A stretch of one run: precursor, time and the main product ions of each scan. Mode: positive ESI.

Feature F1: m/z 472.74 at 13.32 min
#mass/charge  Relative intensity
109.21  924
205.40  888
222.26  2312
236.29  7236
373.64  1367
380.60  889
391.67  962
405.70  1381
440.68  10000
441.68  2925

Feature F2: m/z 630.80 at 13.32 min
#mass/charge  Relative intensity
223.28  5298
225.27  1798
281.33  1838
285.29  2065
297.38  1407
299.36  5854
355.42  10000
356.42  2666
371.47  2059
429.51  1985

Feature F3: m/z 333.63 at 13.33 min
#mass/charge  Relative intensity
71.16  1189
85.19  936
89.15  10000
117.17  530
133.22  1631
151.25  8354
165.22  1182
305.55  855
333.57  1350
333.61  576

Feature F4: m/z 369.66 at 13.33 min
#mass/charge  Relative intensity
95.18  1191
109.21  1097
173.54  1009
308.60  1169
310.62  1038
319.58  6318
320.58  1573
324.65  1107
369.66  2159
369.79  10000

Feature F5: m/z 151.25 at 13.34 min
#mass/charge  Relative intensity
78.08  1353
87.09  1416
89.15  10000
89.60  2002
98.61  981
114.08  2253
130.22  703
146.85  751
151.26  2465
151.27  2030

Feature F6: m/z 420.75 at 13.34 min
#mass/charge  Relative intensity
89.15  1899
125.22  518
133.22  1310
173.54  831
203.33  684
215.34  520
229.37  10000
230.37  994
239.39  1711
259.41  3267

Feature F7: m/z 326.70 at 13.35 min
#mass/charge  Relative intensity
59.11  401
71.13  347
89.15  1139
133.22  717
146.85  361
173.54  371
173.55  472
262.15  405
319.99  355
326.70  10000

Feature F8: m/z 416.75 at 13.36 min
#mass/charge  Relative intensity
81.15  2563
95.18  3079
109.21  2908
123.24  2522
289.54  2500
307.57  2253
317.56  6084
321.60  6748
335.59  10000
367.65  8770

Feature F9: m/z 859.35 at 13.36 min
#mass/charge  Relative intensity
173.54  10000
213.32  1700
385.98  1077
551.83  1786
789.23  2197
806.25  2520
807.25  4373
824.28  1694
825.28  3716
843.31  2244

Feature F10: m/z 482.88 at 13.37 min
#mass/charge  Relative intensity
89.15  6528
130.22  695
133.22  5391
177.29  1683
195.32  440
239.39  391
283.46  10000
284.46  1322
465.84  656
482.88  629

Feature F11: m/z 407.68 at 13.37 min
#mass/charge  Relative intensity
89.15  963
109.21  147
133.22  630
151.25  122
173.54  347
177.29  202
195.32  2062
391.73  164
407.68  10000
407.71  239

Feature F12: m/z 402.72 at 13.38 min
#mass/charge  Relative intensity
81.15  985
95.18  1376
293.54  1956
303.53  3123
321.56  10000
322.57  1886
339.59  6860
340.59  1371
353.62  3376
354.62  822

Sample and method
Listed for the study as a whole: Synechococcus, environmental samples
MS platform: Orbitrap ID-X
Run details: method: Orbitrap ID-X, positive mode, MS2; extract: PPL solid-phase extraction; material: marine dissolved organic matter
Data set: DOM Interlab-LCMS 2021 - lab13
Keywords: DOM, Interlab study
